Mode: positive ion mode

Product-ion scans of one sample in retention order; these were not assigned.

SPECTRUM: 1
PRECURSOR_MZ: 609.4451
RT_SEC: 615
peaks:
{111.1184, 6%}
{164.0742, 4%}
{215.0891, 5%}
{227.2449, 4%}
{365.1593, 7%}
{433.7281, 6%}
{443.2234, 4%}
{444.2602, 5%}
{475.0027, 6%}
{572.9440, 6%}
{600.0399, 5%}
{606.4305, 20%}
{606.9277, 5%}
{607.3204, 9%}
{607.3856, 5%}
{607.4503, 5%}
{607.5323, 5%}
{609.4431, 100%}
$$$$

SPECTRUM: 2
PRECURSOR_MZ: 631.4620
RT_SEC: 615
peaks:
{170.9669, 6%}
{241.2498, 6%}
{247.0161, 8%}
{271.1520, 5%}
{309.3166, 7%}
{365.0833, 8%}
{371.1462, 7%}
{402.0338, 6%}
{461.0017, 5%}
{526.9809, 10%}
{610.5828, 6%}
{628.4399, 30%}
{628.7841, 8%}
{628.9398, 22%}
{629.1029, 8%}
{629.4265, 16%}
{629.7436, 6%}
{631.4571, 100%}
$$$$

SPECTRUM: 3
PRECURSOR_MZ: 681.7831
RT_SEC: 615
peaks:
{117.0923, 21%}
{127.1128, 16%}
{174.0632, 18%}
{258.0110, 16%}
{284.8165, 16%}
{289.1246, 21%}
{371.2403, 21%}
{393.2167, 15%}
{466.9928, 15%}
{554.8712, 17%}
{650.3452, 19%}
{651.1850, 21%}
{667.6783, 18%}
{678.4711, 20%}
{679.4617, 51%}
{679.9756, 24%}
{680.0016, 24%}
{681.7879, 100%}
$$$$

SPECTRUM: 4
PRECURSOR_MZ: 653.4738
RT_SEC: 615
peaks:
{132.9865, 8%}
{150.0975, 6%}
{177.0087, 8%}
{305.1435, 8%}
{317.1757, 6%}
{325.1126, 10%}
{332.0446, 6%}
{359.2366, 8%}
{451.4606, 9%}
{464.9545, 7%}
{540.3470, 7%}
{615.4188, 7%}
{649.9506, 6%}
{650.4440, 57%}
{650.9494, 31%}
{651.1240, 8%}
{651.4656, 26%}
{653.4673, 100%}
$$$$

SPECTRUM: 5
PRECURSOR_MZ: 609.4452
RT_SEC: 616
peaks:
{129.9837, 4%}
{161.0163, 3%}
{241.2394, 5%}
{265.2416, 4%}
{271.1161, 4%}
{277.2210, 4%}
{319.1637, 4%}
{369.7600, 4%}
{393.2646, 4%}
{471.3125, 4%}
{536.5944, 4%}
{580.4906, 4%}
{593.8560, 5%}
{606.4170, 8%}
{606.9192, 4%}
{606.9590, 5%}
{607.4300, 8%}
{609.4444, 100%}
$$$$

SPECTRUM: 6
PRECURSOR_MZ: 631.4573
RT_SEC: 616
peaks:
{111.1189, 13%}
{131.0666, 11%}
{191.1885, 17%}
{309.2791, 13%}
{383.2246, 13%}
{463.1216, 12%}
{517.4211, 14%}
{519.3483, 11%}
{527.2446, 12%}
{609.9155, 16%}
{614.5657, 12%}
{628.4291, 17%}
{628.7806, 13%}
{628.9251, 31%}
{629.4348, 54%}
{629.9150, 13%}
{629.9567, 25%}
{631.4547, 100%}
$$$$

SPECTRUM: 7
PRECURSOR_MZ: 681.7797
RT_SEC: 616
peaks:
{135.1067, 8%}
{165.9752, 9%}
{173.0835, 11%}
{191.0874, 9%}
{232.9942, 14%}
{395.0156, 8%}
{405.2630, 9%}
{435.2200, 8%}
{598.3660, 8%}
{608.0550, 8%}
{612.4130, 22%}
{649.9402, 10%}
{650.9400, 9%}
{678.5320, 8%}
{679.3725, 10%}
{679.4483, 17%}
{679.9851, 15%}
{681.7764, 100%}
$$$$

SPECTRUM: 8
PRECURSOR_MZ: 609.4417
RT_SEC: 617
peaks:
{154.9707, 2%}
{211.0892, 3%}
{215.0551, 3%}
{261.9309, 2%}
{267.0882, 2%}
{272.9705, 2%}
{285.2705, 2%}
{326.1762, 3%}
{349.1690, 2%}
{387.1920, 2%}
{502.2280, 2%}
{606.4229, 11%}
{606.4906, 2%}
{606.7477, 2%}
{606.9307, 4%}
{607.4052, 3%}
{607.4484, 2%}
{609.4460, 100%}
$$$$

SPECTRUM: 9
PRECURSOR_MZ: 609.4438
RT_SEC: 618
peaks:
{99.1150, 3%}
{191.0004, 3%}
{255.0145, 3%}
{255.0586, 3%}
{270.7202, 4%}
{280.2603, 3%}
{285.2802, 5%}
{315.0572, 3%}
{540.4114, 3%}
{569.0345, 3%}
{597.2968, 3%}
{603.8792, 5%}
{605.9032, 3%}
{606.4252, 3%}
{606.9711, 3%}
{607.0479, 4%}
{607.4332, 5%}
{609.4424, 100%}
$$$$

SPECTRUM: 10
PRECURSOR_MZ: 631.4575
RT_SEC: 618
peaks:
{79.0559, 6%}
{175.0742, 6%}
{226.9572, 6%}
{244.0288, 11%}
{255.1129, 6%}
{259.9832, 5%}
{265.1042, 6%}
{309.2815, 6%}
{387.1617, 6%}
{419.1316, 6%}
{460.9975, 5%}
{526.3524, 6%}
{628.4294, 11%}
{628.9302, 15%}
{629.3330, 6%}
{629.4307, 34%}
{629.5860, 8%}
{631.4598, 100%}
$$$$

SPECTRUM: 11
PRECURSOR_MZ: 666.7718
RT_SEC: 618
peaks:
{135.0503, 10%}
{156.9648, 7%}
{163.0361, 9%}
{310.2693, 7%}
{326.8748, 8%}
{439.2234, 7%}
{503.2231, 7%}
{559.5152, 7%}
{611.8961, 8%}
{631.4601, 12%}
{659.7931, 6%}
{663.4579, 100%}
{663.9634, 64%}
{664.1962, 8%}
{664.4609, 62%}
{664.8049, 8%}
{664.9639, 23%}
{666.7646, 40%}
$$$$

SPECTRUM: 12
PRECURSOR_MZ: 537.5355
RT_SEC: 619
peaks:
{157.0838, 8%}
{190.8714, 6%}
{197.0361, 6%}
{201.1145, 7%}
{203.0532, 6%}
{234.0887, 8%}
{277.1413, 10%}
{281.3008, 7%}
{282.2787, 100%}
{283.2764, 7%}
{299.3070, 9%}
{311.1753, 7%}
{314.1881, 6%}
{383.8017, 8%}
{436.6882, 9%}
{491.8828, 10%}
{495.0562, 6%}
{537.5396, 66%}
$$$$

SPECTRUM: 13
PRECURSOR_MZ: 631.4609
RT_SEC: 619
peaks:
{115.9578, 9%}
{217.1084, 7%}
{283.1122, 8%}
{286.2803, 11%}
{300.2980, 9%}
{318.9507, 7%}
{331.1889, 9%}
{385.0604, 8%}
{443.2019, 7%}
{453.3488, 7%}
{628.4255, 19%}
{628.7616, 9%}
{628.9783, 14%}
{629.0994, 8%}
{629.4811, 10%}
{629.5428, 11%}
{629.9587, 11%}
{631.4626, 100%}
$$$$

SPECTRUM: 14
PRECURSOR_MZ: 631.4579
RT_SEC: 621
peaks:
{100.0851, 10%}
{129.9876, 10%}
{166.0658, 11%}
{172.0885, 9%}
{173.0789, 10%}
{195.0450, 10%}
{207.1050, 11%}
{351.2326, 11%}
{365.1271, 10%}
{395.9318, 10%}
{466.2239, 12%}
{564.4870, 11%}
{615.5022, 10%}
{628.3982, 14%}
{629.0974, 12%}
{629.4129, 14%}
{629.4666, 13%}
{631.4578, 100%}
$$$$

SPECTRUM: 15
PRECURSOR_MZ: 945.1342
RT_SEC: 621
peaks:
{134.9907, 13%}
{283.1136, 19%}
{283.2627, 21%}
{500.8217, 10%}
{563.3932, 10%}
{792.9640, 12%}
{888.8707, 10%}
{889.9473, 19%}
{899.1277, 12%}
{916.8010, 17%}
{940.5493, 15%}
{941.2002, 13%}
{941.6429, 21%}
{941.7110, 31%}
{942.1486, 17%}
{942.4552, 10%}
{942.6425, 29%}
{945.1338, 100%}
$$$$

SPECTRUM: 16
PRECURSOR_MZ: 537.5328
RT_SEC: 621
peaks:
{158.9641, 3%}
{203.0555, 7%}
{209.0750, 4%}
{216.9219, 3%}
{221.1106, 3%}
{281.2930, 8%}
{282.2812, 84%}
{283.2854, 13%}
{299.3088, 27%}
{300.3094, 5%}
{331.1731, 4%}
{333.2671, 4%}
{350.2739, 3%}
{403.0594, 3%}
{472.9943, 4%}
{489.8040, 5%}
{531.4362, 3%}
{537.5355, 100%}
$$$$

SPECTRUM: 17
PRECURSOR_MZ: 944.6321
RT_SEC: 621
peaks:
{151.0601, 7%}
{164.8996, 7%}
{283.2675, 15%}
{311.2947, 12%}
{356.1136, 8%}
{539.0038, 9%}
{551.4016, 8%}
{625.4083, 13%}
{630.4149, 10%}
{665.4598, 12%}
{696.4533, 9%}
{785.4877, 10%}
{849.0563, 9%}
{926.5627, 8%}
{941.6053, 11%}
{941.7296, 10%}
{942.6469, 9%}
{944.6400, 100%}
$$$$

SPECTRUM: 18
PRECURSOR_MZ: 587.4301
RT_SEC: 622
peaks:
{152.0395, 6%}
{165.1063, 7%}
{210.0859, 7%}
{277.1423, 6%}
{291.1054, 6%}
{313.1251, 6%}
{326.8821, 6%}
{368.3421, 7%}
{398.9759, 6%}
{415.2253, 7%}
{439.1998, 9%}
{450.9873, 6%}
{516.1466, 7%}
{531.2542, 6%}
{565.0286, 10%}
{583.9990, 6%}
{585.2914, 8%}
{587.4299, 100%}
$$$$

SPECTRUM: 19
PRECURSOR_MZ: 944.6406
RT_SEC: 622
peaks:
{343.0505, 9%}
{417.2018, 9%}
{564.3828, 7%}
{725.8602, 8%}
{809.9750, 7%}
{851.5723, 8%}
{858.0037, 11%}
{893.5921, 11%}
{908.4975, 10%}
{940.6602, 8%}
{940.9716, 9%}
{941.2408, 8%}
{941.5991, 11%}
{942.0200, 8%}
{942.1608, 15%}
{942.6223, 11%}
{942.6662, 11%}
{944.6310, 100%}
$$$$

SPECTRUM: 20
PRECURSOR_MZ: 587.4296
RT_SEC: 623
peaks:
{101.0962, 6%}
{158.9673, 7%}
{184.0624, 6%}
{241.0595, 7%}
{256.9126, 6%}
{271.1338, 6%}
{322.9585, 6%}
{324.1602, 7%}
{368.9999, 7%}
{377.2079, 5%}
{421.0413, 5%}
{525.0558, 7%}
{584.4564, 6%}
{585.3963, 13%}
{585.4385, 10%}
{585.4800, 7%}
{585.5328, 9%}
{587.4277, 100%}
$$$$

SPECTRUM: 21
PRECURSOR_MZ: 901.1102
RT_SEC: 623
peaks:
{210.0780, 7%}
{265.0117, 9%}
{394.2869, 9%}
{642.4026, 8%}
{727.9127, 8%}
{758.0152, 8%}
{758.5220, 10%}
{832.0974, 11%}
{838.9370, 8%}
{843.1072, 8%}
{851.0314, 10%}
{893.3943, 8%}
{898.1185, 10%}
{898.3856, 25%}
{898.6155, 23%}
{898.8691, 15%}
{899.5938, 15%}
{901.1078, 100%}
$$$$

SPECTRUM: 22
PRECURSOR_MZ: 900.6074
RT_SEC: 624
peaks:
{141.1710, 8%}
{217.0800, 12%}
{288.6952, 9%}
{311.2909, 13%}
{391.8805, 9%}
{631.0014, 9%}
{804.5361, 8%}
{842.2473, 11%}
{878.9850, 9%}
{884.1315, 9%}
{896.9053, 10%}
{897.1027, 22%}
{897.5812, 12%}
{898.1113, 24%}
{898.3727, 13%}
{898.6184, 25%}
{898.6983, 9%}
{900.6141, 100%}
$$$$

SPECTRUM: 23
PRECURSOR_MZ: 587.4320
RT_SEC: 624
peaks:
{124.0432, 6%}
{206.9024, 6%}
{217.1086, 18%}
{221.1146, 6%}
{247.0529, 11%}
{281.1240, 6%}
{281.9084, 12%}
{351.0022, 13%}
{417.9570, 6%}
{519.0134, 7%}
{547.0051, 11%}
{559.9088, 11%}
{567.3058, 6%}
{584.7355, 6%}
{585.0508, 10%}
{585.3841, 8%}
{585.8962, 6%}
{587.4282, 100%}
$$$$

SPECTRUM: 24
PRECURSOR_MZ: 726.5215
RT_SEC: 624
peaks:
{117.0923, 20%}
{244.1630, 13%}
{315.1462, 17%}
{363.2811, 16%}
{525.3539, 13%}
{683.9921, 13%}
{685.4323, 29%}
{686.4351, 26%}
{690.1190, 14%}
{709.7371, 19%}
{723.4903, 34%}
{723.5271, 32%}
{723.9878, 16%}
{724.4821, 16%}
{724.7340, 17%}
{724.8162, 22%}
{725.0101, 25%}
{726.5139, 100%}
$$$$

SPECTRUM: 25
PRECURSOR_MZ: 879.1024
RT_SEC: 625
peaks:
{157.1027, 7%}
{217.1029, 11%}
{245.0201, 7%}
{248.0912, 6%}
{302.2063, 7%}
{453.2415, 6%}
{519.2647, 7%}
{688.1760, 6%}
{725.8176, 6%}
{839.8988, 9%}
{844.0469, 7%}
{874.9464, 6%}
{875.2333, 7%}
{876.1416, 7%}
{876.5682, 7%}
{877.1085, 10%}
{877.5863, 13%}
{879.1046, 100%}
$$$$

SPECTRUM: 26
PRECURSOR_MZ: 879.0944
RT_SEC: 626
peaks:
{165.0229, 5%}
{217.0975, 6%}
{302.2216, 7%}
{363.3027, 5%}
{465.1697, 5%}
{768.8576, 7%}
{798.5616, 6%}
{815.9734, 5%}
{875.4919, 7%}
{875.5768, 6%}
{875.6133, 6%}
{876.0588, 6%}
{876.1022, 6%}
{876.3446, 6%}
{876.6099, 20%}
{876.9124, 5%}
{877.1066, 5%}
{879.0963, 100%}
$$$$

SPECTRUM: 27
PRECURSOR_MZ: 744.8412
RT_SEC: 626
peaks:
{175.1382, 19%}
{187.0456, 12%}
{241.2409, 12%}
{310.2056, 13%}
{387.2381, 18%}
{450.9624, 12%}
{525.3643, 13%}
{670.4567, 22%}
{699.4820, 12%}
{700.0031, 18%}
{723.8276, 15%}
{729.5252, 13%}
{734.7180, 13%}
{741.0103, 11%}
{742.5688, 16%}
{743.0123, 32%}
{743.3392, 13%}
{744.8392, 100%}
$$$$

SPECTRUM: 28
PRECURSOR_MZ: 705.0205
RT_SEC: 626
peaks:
{115.0751, 33%}
{261.1280, 45%}
{264.1685, 42%}
{295.2818, 40%}
{333.2048, 37%}
{371.7493, 44%}
{377.4384, 49%}
{420.2402, 35%}
{453.9594, 45%}
{495.2701, 42%}
{609.4444, 41%}
{699.4850, 34%}
{701.5008, 100%}
{702.1360, 56%}
{702.4700, 47%}
{702.5183, 50%}
{702.9816, 33%}
{703.0256, 66%}
$$$$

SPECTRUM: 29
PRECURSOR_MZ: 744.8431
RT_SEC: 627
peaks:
{191.0683, 9%}
{265.1468, 9%}
{287.9399, 13%}
{329.1948, 10%}
{389.2538, 12%}
{401.2249, 16%}
{446.0043, 13%}
{580.0113, 11%}
{690.1592, 14%}
{719.3771, 10%}
{724.2615, 10%}
{740.4658, 12%}
{740.6613, 11%}
{742.2646, 22%}
{743.0296, 10%}
{743.1967, 11%}
{743.2736, 10%}
{744.8381, 100%}
$$$$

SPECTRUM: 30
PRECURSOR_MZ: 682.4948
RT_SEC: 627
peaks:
{169.1920, 10%}
{175.1329, 14%}
{185.1336, 10%}
{217.1085, 10%}
{343.2061, 7%}
{343.2836, 11%}
{397.3423, 11%}
{493.2717, 7%}
{511.2668, 7%}
{575.3725, 7%}
{587.9524, 8%}
{607.0598, 8%}
{648.6255, 14%}
{679.3552, 11%}
{679.4634, 13%}
{680.4663, 18%}
{680.5861, 8%}
{682.4956, 100%}
$$$$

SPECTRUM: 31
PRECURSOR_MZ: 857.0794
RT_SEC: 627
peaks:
{113.1347, 8%}
{171.1030, 12%}
{281.1332, 7%}
{311.2913, 16%}
{525.3534, 8%}
{730.9155, 8%}
{753.0165, 9%}
{793.8853, 8%}
{851.7864, 14%}
{853.5969, 12%}
{853.7971, 8%}
{854.0165, 9%}
{854.2599, 9%}
{854.5823, 9%}
{855.0867, 30%}
{855.4590, 9%}
{855.5782, 9%}
{857.0828, 100%}
$$$$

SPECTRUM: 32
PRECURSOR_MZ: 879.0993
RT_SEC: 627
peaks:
{217.1021, 17%}
{239.9160, 11%}
{340.1575, 10%}
{458.8102, 8%}
{474.3117, 10%}
{525.3358, 8%}
{619.3792, 9%}
{723.9969, 8%}
{729.9844, 8%}
{744.8356, 8%}
{754.5281, 9%}
{779.4753, 8%}
{797.5916, 8%}
{843.9229, 8%}
{875.6579, 10%}
{876.6406, 8%}
{877.5945, 12%}
{879.0963, 100%}
$$$$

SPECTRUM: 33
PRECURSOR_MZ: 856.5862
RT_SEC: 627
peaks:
{283.2616, 8%}
{286.1911, 7%}
{391.2775, 10%}
{448.4534, 9%}
{609.3254, 8%}
{655.0414, 9%}
{702.1213, 8%}
{798.1431, 8%}
{824.8498, 8%}
{852.2191, 8%}
{852.5588, 12%}
{853.5705, 21%}
{853.6500, 12%}
{854.1043, 20%}
{854.5515, 11%}
{854.6039, 15%}
{854.9493, 9%}
{856.5827, 100%}
$$$$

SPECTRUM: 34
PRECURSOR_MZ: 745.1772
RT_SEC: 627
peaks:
{142.0305, 7%}
{235.1565, 9%}
{329.1573, 6%}
{337.2444, 9%}
{372.2544, 9%}
{628.0143, 8%}
{661.5159, 6%}
{670.4509, 9%}
{683.0652, 11%}
{728.4969, 9%}
{741.5268, 13%}
{742.2014, 20%}
{742.5167, 18%}
{743.0053, 17%}
{743.1754, 7%}
{743.4088, 8%}
{743.5746, 15%}
{745.1776, 100%}
$$$$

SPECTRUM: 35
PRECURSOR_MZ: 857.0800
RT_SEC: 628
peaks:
{185.1200, 6%}
{215.1669, 8%}
{253.0371, 7%}
{312.2791, 6%}
{373.2810, 6%}
{718.5239, 7%}
{723.4811, 7%}
{819.5564, 14%}
{853.3065, 6%}
{853.5765, 7%}
{854.0389, 15%}
{854.0903, 18%}
{854.6064, 16%}
{854.9515, 10%}
{855.1017, 22%}
{855.2512, 11%}
{855.3395, 15%}
{857.0855, 100%}
$$$$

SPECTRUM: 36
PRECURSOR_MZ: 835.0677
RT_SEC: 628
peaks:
{173.0789, 13%}
{342.2223, 8%}
{495.7332, 9%}
{500.3448, 9%}
{723.1646, 8%}
{725.8221, 8%}
{754.1580, 11%}
{754.5019, 10%}
{762.0352, 8%}
{797.7974, 9%}
{821.9175, 11%}
{830.8661, 8%}
{831.0795, 11%}
{831.5571, 12%}
{831.6047, 19%}
{833.0734, 8%}
{833.1883, 9%}
{835.0676, 100%}
$$$$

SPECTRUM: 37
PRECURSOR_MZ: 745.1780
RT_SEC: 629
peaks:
{286.8594, 10%}
{328.7574, 5%}
{409.7706, 5%}
{434.9514, 6%}
{554.8642, 5%}
{691.4265, 5%}
{694.6385, 6%}
{719.8956, 6%}
{734.7445, 6%}
{742.2549, 5%}
{742.5084, 8%}
{742.7498, 12%}
{742.8493, 7%}
{743.0406, 5%}
{743.1859, 7%}
{743.2516, 5%}
{743.3387, 11%}
{745.1780, 100%}
$$$$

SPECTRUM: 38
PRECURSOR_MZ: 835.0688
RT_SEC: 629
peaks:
{132.9896, 10%}
{283.2632, 9%}
{311.2614, 6%}
{563.3371, 8%}
{574.9036, 9%}
{777.5433, 8%}
{806.5486, 6%}
{831.1669, 6%}
{831.2149, 6%}
{831.2784, 8%}
{831.5588, 8%}
{831.6158, 9%}
{832.1193, 6%}
{832.6118, 8%}
{832.7607, 6%}
{832.8806, 7%}
{833.5612, 25%}
{835.0676, 100%}
$$$$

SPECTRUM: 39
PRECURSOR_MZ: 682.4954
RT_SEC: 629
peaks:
{153.0486, 8%}
{190.9030, 8%}
{200.0569, 11%}
{299.0688, 7%}
{323.1490, 8%}
{418.9110, 7%}
{447.0374, 7%}
{466.8635, 8%}
{470.9346, 8%}
{487.2926, 8%}
{487.3329, 8%}
{595.0332, 10%}
{678.9583, 8%}
{679.4761, 16%}
{679.9777, 12%}
{680.4724, 19%}
{680.9612, 9%}
{682.4963, 100%}
$$$$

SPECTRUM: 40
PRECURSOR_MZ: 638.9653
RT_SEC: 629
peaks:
{81.0352, 14%}
{186.1267, 13%}
{250.1072, 18%}
{255.1564, 12%}
{271.2044, 12%}
{296.1508, 11%}
{318.0233, 12%}
{365.2087, 12%}
{471.2451, 11%}
{553.3430, 11%}
{577.0299, 12%}
{623.5758, 14%}
{636.1135, 12%}
{636.9202, 15%}
{636.9624, 21%}
{637.4272, 17%}
{637.4611, 39%}
{638.9658, 100%}
$$$$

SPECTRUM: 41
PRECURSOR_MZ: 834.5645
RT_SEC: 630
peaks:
{114.0280, 5%}
{167.0545, 6%}
{174.0901, 5%}
{283.2610, 7%}
{293.1996, 6%}
{381.1542, 5%}
{467.3354, 6%}
{663.4610, 5%}
{670.4594, 6%}
{739.5276, 5%}
{784.8954, 7%}
{815.5696, 5%}
{830.0320, 5%}
{831.0651, 6%}
{831.5466, 10%}
{832.0637, 14%}
{832.5937, 7%}
{834.5681, 100%}
$$$$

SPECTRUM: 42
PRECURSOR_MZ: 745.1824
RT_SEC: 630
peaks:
{173.1038, 7%}
{186.1231, 8%}
{345.0066, 8%}
{383.9439, 7%}
{462.8164, 10%}
{489.3175, 9%}
{670.5402, 9%}
{724.5102, 8%}
{727.9912, 7%}
{741.5200, 13%}
{742.2413, 7%}
{742.3667, 10%}
{742.5289, 11%}
{742.7855, 7%}
{743.0521, 8%}
{743.2046, 9%}
{743.4966, 13%}
{745.1767, 100%}
$$$$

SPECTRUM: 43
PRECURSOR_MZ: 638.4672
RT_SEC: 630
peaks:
{90.9854, 6%}
{237.0853, 5%}
{264.9629, 4%}
{269.2443, 6%}
{303.1096, 4%}
{378.2306, 4%}
{401.0069, 5%}
{445.2716, 6%}
{455.9799, 4%}
{499.1296, 7%}
{598.9298, 6%}
{634.4506, 4%}
{635.1105, 7%}
{635.4583, 5%}
{636.1470, 5%}
{636.7794, 5%}
{636.8868, 4%}
{638.4681, 100%}
$$$$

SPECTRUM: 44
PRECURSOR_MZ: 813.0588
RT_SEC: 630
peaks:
{191.0310, 9%}
{234.1256, 8%}
{329.1939, 8%}
{335.0591, 9%}
{458.3290, 8%}
{499.3891, 9%}
{571.1110, 9%}
{753.0268, 8%}
{759.5101, 11%}
{778.0572, 8%}
{778.5679, 8%}
{797.3232, 9%}
{809.0570, 10%}
{809.5482, 21%}
{809.9066, 11%}
{810.1093, 8%}
{810.5662, 12%}
{813.0616, 100%}
$$$$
